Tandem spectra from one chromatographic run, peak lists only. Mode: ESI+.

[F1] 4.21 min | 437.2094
377.159 (100), 435.269 (37), 235.132 (34), 117.071 (23), 317.133 (22), 318.140 (20), 378.164 (19), 227.130 (14), 379.174 (14), 331.052 (13), 295.157 (12), 153.060 (12), 236.132 (11), 401.212 (11), 142.096 (10), 334.163 (10), 135.080 (9), 297.129 (9), 418.223 (9), 119.086 (9), 145.100 (9), 161.133 (9), 175.123 (9), 208.176 (9), 247.135 (9), 266.108 (9), 116.063 (8), 276.151 (8), 421.214 (8), 177.097 (8), 221.116 (8), 296.159 (8), 337.690 (8), 189.114 (8), 224.109 (8), 233.079 (8)

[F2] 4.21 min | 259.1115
164.078 (100), 200.078 (49), 238.133 (49), 106.040 (46), 139.072 (46), 211.069 (44), 223.200 (42), 177.163 (41), 184.126 (39), 213.049 (39), 227.168 (39), 113.037 (36), 229.089 (36), 118.093 (32), 153.087 (32), 161.130 (32), 240.048 (32), 257.094 (32), 219.147 (30), 257.249 (27), 105.033 (25)

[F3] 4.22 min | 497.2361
259.095 (100), 261.112 (89), 262.115 (19), 260.098 (15), 97.063 (11), 91.052 (9), 125.097 (8), 145.093 (8), 444.324 (8), 117.068 (7), 461.322 (7), 437.176 (7), 117.088 (6), 443.316 (6), 141.017 (6), 167.072 (6), 176.042 (6), 238.090 (6), 495.221 (6), 205.158 (6), 280.044 (6), 355.196 (6), 121.038 (6), 161.128 (6), 197.083 (6), 243.161 (6), 317.137 (6), 333.139 (6), 495.189 (6), 167.141 (6), 175.112 (6), 181.015 (6), 290.155 (6), 339.171 (6), 397.313 (6), 252.133 (5)

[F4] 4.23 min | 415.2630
227.127 (100), 171.100 (72), 189.113 (63), 125.095 (42), 397.221 (24), 259.095 (22), 261.108 (19), 107.083 (17), 228.130 (15), 398.217 (12), 213.113 (12), 245.139 (12), 262.115 (12), 236.114 (10), 378.177 (10), 279.182 (10), 191.111 (9), 320.153 (9), 357.177 (9), 167.065 (9), 212.171 (9), 251.161 (9), 92.059 (9), 97.098 (9), 285.157 (9), 369.192 (9), 388.195 (9), 133.088 (8), 135.087 (8), 276.201 (8), 381.225 (8), 394.235 (8), 400.228 (8), 111.081 (8), 145.110 (8), 257.140 (8)

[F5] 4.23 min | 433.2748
245.138 (100), 227.127 (55), 415.233 (52), 397.222 (19), 416.237 (12), 246.142 (10), 125.096 (7), 398.228 (7), 228.131 (7), 171.101 (6), 189.111 (5), 247.143 (4), 97.102 (3)

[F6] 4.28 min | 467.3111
121.040 (100), 465.209 (73), 261.110 (59), 259.100 (43), 409.165 (43), 122.080 (34), 465.260 (34), 315.169 (33), 435.276 (30), 310.122 (29), 93.044 (27), 189.980 (27), 244.115 (27), 278.067 (27), 449.219 (27), 133.103 (26), 243.116 (26), 203.160 (25), 219.099 (25), 235.095 (25), 275.085 (25), 360.174 (25), 411.239 (25), 464.266 (25), 177.112 (24), 183.121 (24), 214.118 (24), 221.152 (24), 247.122 (24), 386.117 (24), 415.196 (24), 107.049 (23), 233.078 (23), 233.112 (23), 387.290 (23), 403.243 (23)

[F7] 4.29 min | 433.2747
415.232 (100), 227.128 (85), 245.138 (54), 397.221 (30), 416.235 (27), 228.130 (10), 246.143 (8), 398.225 (8), 171.102 (8), 189.112 (7), 125.096 (6), 417.237 (6), 107.085 (3)

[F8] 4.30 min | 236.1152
163.077 (100), 227.059 (31), 105.033 (30), 209.045 (29), 117.091 (26), 125.098 (24), 109.104 (22), 177.087 (19), 153.023 (19), 137.067 (18), 98.979 (14), 203.058 (13), 204.944 (12), 234.085 (12), 123.051 (12), 171.102 (12), 219.175 (12), 221.199 (12), 201.046 (11), 201.125 (11), 223.119 (11), 234.179 (11), 115.077 (10), 117.066 (10), 219.099 (10), 220.115 (10), 164.081 (10), 201.162 (10), 207.130 (10)

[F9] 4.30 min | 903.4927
471.190 (100), 301.098 (25), 227.058 (22), 472.193 (21), 245.069 (17), 283.086 (12), 263.079 (10), 209.050 (9), 319.109 (9), 473.191 (9), 455.226 (8), 245.137 (8), 302.098 (6), 475.183 (6), 129.068 (4), 241.072 (4), 284.087 (4), 227.125 (4), 411.239 (3), 155.105 (3), 219.114 (3), 95.047 (3), 228.059 (3), 229.059 (3), 246.074 (3), 331.142 (3), 320.106 (3), 661.432 (3), 393.040 (3), 470.441 (3), 610.088 (3), 235.138 (3), 307.101 (3), 94.067 (2), 117.073 (2), 223.064 (2)

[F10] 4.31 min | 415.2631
227.127 (100), 189.112 (57), 171.100 (39), 397.224 (38), 125.094 (22), 228.132 (22), 398.219 (17), 379.250 (16), 235.131 (13), 362.247 (12), 107.084 (11), 399.243 (11), 128.063 (10), 173.111 (10), 360.257 (10), 97.100 (9), 153.027 (9), 158.972 (9), 170.025 (9), 143.103 (9), 263.113 (9), 156.985 (8), 413.231 (8), 173.058 (8), 288.143 (8), 335.672 (8), 378.158 (8), 400.235 (8), 117.071 (8), 121.067 (8), 122.104 (8), 126.098 (8), 181.053 (8), 203.053 (8), 354.276 (8), 378.224 (8)

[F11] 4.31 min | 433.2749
415.232 (100), 227.128 (99), 245.138 (45), 397.223 (29), 416.236 (16), 228.131 (12), 398.227 (12), 171.101 (8), 246.141 (7), 125.096 (5), 189.115 (4), 97.102 (4), 417.238 (3), 399.225 (3), 107.084 (2), 111.081 (2), 213.116 (2)

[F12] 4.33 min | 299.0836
281.051 (100), 107.049 (37), 223.028 (25), 248.987 (22), 282.055 (17), 209.014 (15), 267.000 (15), 225.041 (14), 283.036 (13), 191.002 (12), 268.002 (12), 269.149 (10), 282.157 (10), 192.074 (10), 279.159 (10), 217.000 (9), 243.039 (9), 197.013 (9), 293.173 (9), 236.051 (9), 191.081 (8), 226.040 (8), 265.152 (8), 86.100 (8), 109.100 (8), 115.071 (8), 177.981 (8), 191.048 (8), 283.217 (8), 297.132 (8), 135.119 (8), 192.005 (8), 254.195 (8), 257.021 (8), 259.119 (8), 265.023 (8)

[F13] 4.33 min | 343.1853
163.076 (100), 105.034 (44), 164.080 (16), 153.090 (12), 106.036 (10), 307.184 (9), 343.185 (9), 245.201 (8), 195.103 (8), 185.131 (7), 187.087 (7), 189.137 (7), 293.210 (7), 297.139 (7), 320.729 (7), 107.088 (6), 165.082 (6), 209.115 (6), 183.062 (6), 187.988 (6), 256.101 (6), 291.195 (6), 295.072 (6), 116.067 (5), 265.179 (5), 306.262 (5), 323.235 (5), 337.204 (5), 97.068 (5), 180.070 (5), 225.087 (5), 235.187 (5), 237.152 (5), 250.091 (5), 267.155 (5), 305.223 (5)

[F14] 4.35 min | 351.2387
349.198 (100), 281.053 (87), 225.096 (84), 157.018 (81), 315.197 (81), 340.150 (81), 98.057 (77), 169.059 (77), 195.137 (77), 210.074 (77), 255.147 (77), 297.200 (77), 163.074 (74), 185.074 (74), 230.072 (74), 289.210 (74), 332.102 (74), 103.059 (71), 275.197 (71), 225.137 (68), 300.138 (68), 313.032 (68), 189.115 (65), 197.122 (65), 231.174 (65), 236.133 (65), 245.132 (65), 249.023 (65), 253.052 (65), 256.123 (65), 276.935 (65), 308.158 (65), 147.061 (61), 153.050 (61), 209.129 (61), 257.193 (61)

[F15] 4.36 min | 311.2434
293.213 (100), 257.193 (32), 291.191 (31), 155.109 (30), 127.112 (26), 151.112 (25), 165.129 (21), 237.108 (20), 229.162 (20), 229.072 (16), 109.105 (16), 294.214 (16), 275.198 (15), 149.058 (14), 277.214 (13), 309.172 (13), 292.207 (12), 113.034 (11), 276.207 (11), 283.183 (11), 309.204 (11), 168.122 (11), 187.117 (11), 97.066 (10), 137.060 (10), 149.096 (10), 209.127 (10), 263.158 (10), 95.083 (10), 153.082 (10), 191.100 (10), 205.121 (10), 215.033 (10), 219.058 (10), 254.186 (10), 305.136 (10)

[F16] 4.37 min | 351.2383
349.199 (100), 223.093 (58), 275.164 (55), 209.040 (42), 299.152 (42), 103.001 (36), 138.058 (34), 161.997 (34), 168.086 (34), 122.067 (33), 161.024 (33), 161.100 (33), 247.076 (33), 107.084 (32), 139.111 (32), 141.088 (32), 149.091 (32), 275.197 (32), 281.139 (32), 123.011 (30), 178.127 (30), 191.106 (30), 297.235 (30), 165.130 (29), 184.048 (29), 231.050 (29), 152.099 (27), 196.135 (27), 243.212 (27), 283.083 (27), 316.199 (27), 347.086 (27), 210.088 (26), 231.122 (26), 234.106 (26), 295.233 (26)

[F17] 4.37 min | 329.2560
149.059 (100), 293.211 (67), 157.123 (51), 139.109 (20), 294.217 (19), 173.118 (15), 155.108 (14), 311.222 (14), 211.134 (14), 151.108 (11), 291.195 (10), 159.113 (10), 163.114 (10), 275.196 (10), 105.034 (10), 295.219 (10), 222.078 (9), 174.111 (7), 236.097 (7), 292.197 (7), 105.069 (7), 147.114 (7), 209.161 (7), 233.152 (7), 110.105 (7), 133.058 (7), 203.118 (7), 231.181 (7), 249.114 (7), 253.109 (7), 314.211 (7), 140.117 (7), 257.192 (7), 120.089 (6), 121.101 (6), 125.097 (6)

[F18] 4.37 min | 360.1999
163.075 (100), 105.033 (48), 164.078 (14), 240.234 (12), 165.082 (7), 105.067 (6), 341.164 (6), 135.083 (5), 91.121 (5), 187.049 (4), 231.095 (4), 289.106 (4), 325.207 (4), 184.132 (4), 255.125 (4), 262.214 (4), 287.148 (4), 121.025 (4), 121.074 (4), 217.073 (4), 223.191 (4), 245.157 (4), 269.201 (4), 95.049 (4), 167.075 (4), 217.102 (4), 279.195 (4), 321.200 (4), 323.209 (4), 210.065 (4), 223.107 (4), 323.181 (4), 345.255 (4), 88.074 (4), 95.086 (4), 116.052 (4)

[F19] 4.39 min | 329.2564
149.058 (100), 293.209 (37), 211.131 (24), 275.200 (17), 193.125 (15), 177.098 (14), 105.034 (13), 293.141 (11), 163.074 (11), 313.239 (11), 212.133 (10), 277.183 (10), 107.084 (10), 207.143 (10), 139.114 (9), 187.092 (9), 191.147 (9), 239.118 (9), 295.228 (9), 121.098 (9), 129.087 (9), 206.107 (9), 291.191 (9), 260.100 (9), 273.153 (9), 283.046 (9), 294.185 (9), 305.101 (9), 311.209 (9), 124.081 (8), 157.130 (8), 159.110 (8), 161.032 (8), 171.102 (8), 186.128 (8), 187.150 (8)

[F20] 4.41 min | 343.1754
163.075 (100), 105.033 (68), 157.085 (15), 106.036 (11), 211.135 (11), 341.270 (11), 293.211 (10), 164.078 (9), 178.175 (7), 193.124 (7), 341.118 (7), 163.110 (7), 169.163 (7), 191.108 (7), 220.100 (7), 221.202 (7), 123.082 (6), 228.124 (6), 162.141 (6), 173.137 (6), 184.075 (6), 193.155 (6), 207.179 (6), 291.111 (6), 135.112 (6), 156.107 (6), 165.071 (6), 188.998 (6), 195.059 (6), 200.137 (6), 247.063 (6), 249.192 (6), 337.160 (6), 94.076 (6), 179.076 (6), 190.115 (6)

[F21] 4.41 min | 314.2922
149.059 (100), 105.035 (32), 155.107 (13), 127.113 (10), 150.060 (10), 312.230 (9), 278.243 (9), 245.134 (8), 113.098 (8), 117.078 (8), 164.081 (8), 175.100 (7), 189.118 (7), 229.107 (6), 237.149 (6), 281.182 (6), 93.069 (6), 171.100 (6), 273.105 (6), 277.057 (6), 284.188 (6), 295.190 (6), 161.120 (6), 162.131 (6), 163.112 (6), 209.115 (6), 227.108 (6), 259.222 (6), 283.096 (6), 285.103 (6), 105.077 (5), 106.035 (5), 181.053 (5), 151.113 (5), 258.112 (5), 259.171 (5)

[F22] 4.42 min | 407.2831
387.234 (100), 240.155 (52), 121.040 (45), 389.236 (39), 217.164 (35), 371.245 (34), 139.052 (33), 405.226 (30), 125.068 (26), 149.132 (25), 157.123 (25), 239.150 (25), 242.091 (25), 140.053 (24), 245.079 (24), 189.110 (23), 217.144 (23), 313.201 (23), 388.236 (23), 165.068 (22), 199.142 (22), 297.151 (22), 369.231 (22), 107.084 (21), 229.143 (21), 405.319 (21), 208.073 (20), 223.096 (20), 262.201 (20), 283.023 (20), 393.221 (20), 106.035 (19), 106.074 (19), 163.077 (19), 229.056 (19), 315.185 (19)

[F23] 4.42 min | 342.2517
163.076 (100), 105.035 (37), 164.080 (18), 189.113 (12), 193.155 (11), 106.037 (10), 289.102 (10), 133.101 (9), 324.213 (9), 228.120 (8), 229.126 (8), 157.098 (8), 165.020 (8), 249.187 (8), 291.192 (8), 326.204 (8), 184.070 (7), 304.186 (7), 135.082 (7), 135.117 (7), 141.067 (7), 245.104 (7), 310.133 (7), 272.165 (6), 122.111 (6), 193.070 (6), 268.204 (6), 269.080 (6), 123.044 (6), 233.149 (6), 263.202 (6), 265.142 (6), 283.089 (6), 289.176 (6), 95.086 (6), 123.080 (6)

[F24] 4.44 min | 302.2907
266.249 (100), 267.251 (22), 236.238 (18), 284.258 (15), 264.234 (8), 183.174 (8), 237.245 (4), 248.235 (4), 200.202 (4), 123.116 (4), 225.150 (4), 249.225 (4), 254.246 (4), 234.223 (4), 267.188 (3), 231.222 (3), 282.057 (3), 95.086 (3), 109.107 (3), 133.092 (3), 137.093 (3), 165.171 (3), 105.039 (3), 157.088 (3), 186.071 (3), 209.017 (3), 222.194 (3), 243.101 (3), 251.224 (3), 256.986 (3), 300.197 (3), 141.091 (3), 169.015 (3), 191.179 (3), 228.110 (3), 239.106 (3)

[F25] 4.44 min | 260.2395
106.086 (100), 199.168 (54), 242.215 (19), 200.075 (18), 200.185 (17), 198.095 (15), 107.088 (14), 203.147 (14), 147.040 (13), 243.144 (13), 204.145 (13), 238.096 (13), 131.082 (12), 165.127 (12), 169.976 (12), 216.075 (12), 191.150 (12), 192.077 (12), 223.179 (12), 227.162 (12), 231.116 (12), 241.109 (12), 143.108 (11), 145.043 (11), 203.113 (11), 223.132 (11), 222.157 (10), 244.211 (8)

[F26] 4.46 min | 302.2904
266.248 (100), 267.249 (21), 236.238 (20), 264.230 (17), 284.257 (14), 268.254 (9), 107.049 (8), 183.176 (7), 200.196 (5), 125.066 (5), 254.248 (5), 282.162 (5), 101.906 (5), 151.096 (5), 175.115 (5), 209.121 (5), 261.111 (5), 123.066 (4), 141.962 (4), 201.092 (4), 227.069 (4), 253.220 (4), 259.087 (4), 266.111 (4), 95.082 (4), 112.047 (4), 128.070 (4), 143.084 (4), 177.134 (4), 198.823 (4), 237.247 (4), 291.161 (4), 183.062 (4), 211.075 (4), 239.245 (4), 255.255 (4)

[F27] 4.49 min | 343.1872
163.074 (100), 105.034 (57), 226.217 (47), 164.078 (23), 106.038 (15), 227.223 (9), 177.014 (8), 139.079 (7), 163.115 (7), 169.121 (7), 250.148 (7), 277.213 (7), 326.211 (7), 149.028 (7), 151.079 (7), 221.145 (7), 93.073 (7), 99.045 (7), 125.098 (7), 217.188 (7), 225.122 (7), 243.092 (7), 301.186 (7), 315.697 (7), 341.104 (7), 181.045 (6), 212.200 (6), 274.185 (6), 323.259 (6), 91.054 (6), 107.020 (6), 155.116 (6), 171.105 (6), 181.109 (6), 190.156 (6), 222.120 (6)

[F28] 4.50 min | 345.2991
163.076 (100), 105.033 (40), 226.216 (38), 164.080 (13), 293.211 (10), 106.035 (9), 267.062 (8), 227.222 (7), 225.155 (7), 182.100 (7), 107.072 (6), 174.098 (6), 177.112 (6), 235.092 (6), 135.128 (6), 225.110 (6), 261.191 (6), 287.128 (6), 312.230 (6), 153.096 (6), 165.081 (6), 291.185 (6), 307.129 (6), 307.188 (6), 125.097 (5), 205.197 (5), 245.135 (5), 262.050 (5), 283.183 (5), 297.115 (5), 131.084 (5), 133.104 (5), 169.126 (5), 233.070 (5), 207.142 (5), 225.021 (5)

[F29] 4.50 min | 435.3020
433.268 (100), 229.138 (85), 245.143 (85), 433.211 (64), 400.240 (60), 120.076 (57), 373.202 (55), 387.193 (55), 105.033 (53), 327.811 (53), 335.243 (53), 341.225 (53), 216.040 (51), 250.144 (51), 292.200 (51), 353.194 (51), 415.253 (51), 106.076 (49), 191.064 (49), 219.099 (49), 297.200 (49), 311.147 (49), 328.146 (49), 309.171 (47), 399.245 (47), 275.161 (45), 318.135 (45), 348.027 (45), 356.227 (45), 373.237 (45), 176.121 (43), 257.081 (43), 281.166 (43), 305.129 (43), 364.219 (43), 145.100 (40)

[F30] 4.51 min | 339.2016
337.105 (100), 337.204 (5), 219.170 (5), 277.209 (4), 329.213 (4), 182.073 (4), 171.115 (3), 318.143 (3), 123.079 (3), 166.094 (3), 221.995 (3), 179.113 (3), 211.129 (3), 245.199 (3), 285.124 (3), 111.046 (3), 129.050 (3), 147.080 (3), 155.105 (3), 249.064 (3), 294.182 (3), 149.135 (3), 173.145 (3), 177.134 (3), 200.055 (3), 204.049 (3), 215.984 (3), 305.254 (3), 322.202 (3), 163.110 (3), 265.081 (3), 305.073 (3), 167.105 (3), 179.145 (3), 207.142 (3), 233.125 (3)

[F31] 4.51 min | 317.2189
149.059 (100), 153.127 (50), 129.054 (41), 101.059 (23), 171.137 (21), 281.174 (20), 111.044 (19), 150.065 (9), 135.116 (8), 105.035 (7), 125.097 (6), 282.178 (6), 172.140 (5), 151.067 (5), 164.076 (5), 106.036 (5), 154.129 (5), 165.130 (4), 180.048 (4), 146.871 (3), 189.140 (3), 237.106 (3), 298.137 (3), 299.188 (3), 301.175 (3), 148.119 (3), 109.046 (3), 250.273 (3), 147.064 (3), 155.106 (3), 177.165 (3), 197.066 (3), 197.115 (3), 285.134 (3), 290.178 (3), 292.166 (3)

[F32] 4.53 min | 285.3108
240.233 (100), 241.235 (13), 107.086 (2), 153.089 (2), 205.121 (2), 231.140 (2), 261.047 (2), 215.199 (2)

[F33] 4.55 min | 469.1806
261.111 (100), 467.267 (92), 466.249 (66), 453.342 (44), 433.286 (41), 137.133 (40), 466.290 (37), 451.272 (36), 245.134 (32), 215.129 (31), 276.174 (30), 435.269 (30), 209.061 (29), 283.162 (29), 293.173 (28), 423.232 (26), 440.131 (26), 167.072 (24), 189.170 (24), 219.099 (24), 343.167 (24), 348.651 (24), 112.075 (23), 209.147 (23), 227.126 (23), 299.983 (23), 331.233 (23), 347.119 (23), 434.286 (23), 449.296 (23), 454.234 (23), 191.114 (22), 277.142 (22), 295.144 (22), 325.207 (22), 335.655 (22)

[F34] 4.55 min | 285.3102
240.231 (100), 241.235 (25), 139.074 (8), 268.270 (6), 233.264 (5), 273.084 (5), 210.094 (5), 248.071 (5), 181.130 (4), 260.113 (4), 151.047 (4), 269.071 (4), 270.280 (4), 225.182 (4), 268.109 (4), 183.179 (4), 209.210 (4), 239.946 (4), 200.129 (4), 229.222 (4), 252.168 (4), 106.093 (3), 174.992 (3), 251.120 (3), 113.060 (3), 139.116 (3), 165.086 (3), 187.168 (3), 214.113 (3), 227.126 (3), 243.225 (3)

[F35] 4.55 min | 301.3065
240.232 (100), 241.235 (14), 113.060 (4), 242.236 (3), 240.271 (3), 254.248 (3)

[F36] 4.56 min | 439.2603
437.222 (100), 227.129 (72), 425.253 (68), 437.252 (64), 141.091 (62), 437.298 (60), 153.025 (56), 117.073 (54), 125.062 (54), 165.086 (54), 166.995 (54), 273.117 (54), 388.215 (54), 329.170 (52), 357.200 (52), 287.125 (50), 295.083 (50), 436.202 (50), 97.029 (48), 142.117 (48), 159.045 (48), 251.123 (48), 149.132 (46), 175.148 (46), 211.098 (46), 219.131 (46), 284.161 (46), 323.216 (46), 328.651 (46), 151.074 (44), 153.089 (44), 245.095 (44), 368.222 (44), 195.153 (42), 331.124 (42), 109.101 (40)

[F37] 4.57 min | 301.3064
240.232 (100), 241.235 (29), 113.060 (8), 299.181 (6), 151.115 (5), 237.213 (5), 163.074 (4), 133.097 (4), 201.078 (4), 238.212 (4), 254.241 (4), 291.114 (4), 135.075 (4), 221.152 (4), 242.231 (4), 249.177 (4), 282.090 (4), 129.069 (4), 225.045 (4), 225.152 (4), 283.170 (4), 137.093 (4), 143.084 (4), 207.102 (4), 261.107 (3)

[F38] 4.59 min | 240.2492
163.074 (100), 105.033 (68), 106.038 (26), 164.079 (16), 183.178 (13), 165.079 (11), 123.152 (10), 124.045 (10), 135.117 (10), 195.137 (10), 114.964 (9), 124.121 (9), 139.074 (9), 196.949 (9), 223.128 (9), 120.954 (9), 153.020 (9), 175.168 (9), 184.183 (9), 230.114 (9), 115.054 (8), 142.099 (8), 195.170 (8), 223.167 (8), 224.169 (8), 197.013 (8), 221.155 (8)

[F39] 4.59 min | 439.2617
436.269 (100), 437.276 (81), 437.246 (74), 276.145 (67), 295.090 (67), 383.244 (64), 200.081 (60), 273.136 (60), 437.083 (60), 139.074 (57), 177.091 (57), 193.092 (57), 227.207 (57), 257.136 (57), 319.193 (57), 121.105 (55), 123.044 (55), 163.041 (55), 425.247 (55), 181.085 (52), 188.040 (52), 209.055 (52), 210.117 (52), 249.183 (52), 325.189 (52), 419.188 (52), 127.111 (50), 149.060 (50), 232.181 (50), 267.121 (50), 279.209 (50), 335.119 (50), 377.227 (50), 397.210 (50), 149.137 (48), 164.979 (48)

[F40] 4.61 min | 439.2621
437.279 (100), 437.244 (84), 169.124 (75), 253.097 (71), 436.275 (56), 125.044 (53), 321.169 (51), 252.142 (47), 313.215 (47), 418.228 (47), 119.087 (45), 153.021 (45), 397.123 (45), 428.710 (45), 423.302 (44), 301.178 (42), 128.061 (40), 229.195 (40), 271.172 (40), 95.049 (38), 207.128 (38), 209.046 (38), 267.134 (38), 267.160 (38), 274.146 (38), 337.186 (38), 421.219 (38), 134.097 (36), 150.986 (36), 265.074 (36), 347.686 (36), 397.194 (36), 413.323 (36), 437.218 (36), 221.084 (35), 227.126 (35)

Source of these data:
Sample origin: Homo sapiens
Instrument: maXis
Preparation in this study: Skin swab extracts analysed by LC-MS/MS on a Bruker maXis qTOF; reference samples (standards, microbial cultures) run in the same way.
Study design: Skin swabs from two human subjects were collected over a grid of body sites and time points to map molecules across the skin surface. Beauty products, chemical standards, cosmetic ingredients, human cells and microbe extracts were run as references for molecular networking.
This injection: material: skin swab
Study: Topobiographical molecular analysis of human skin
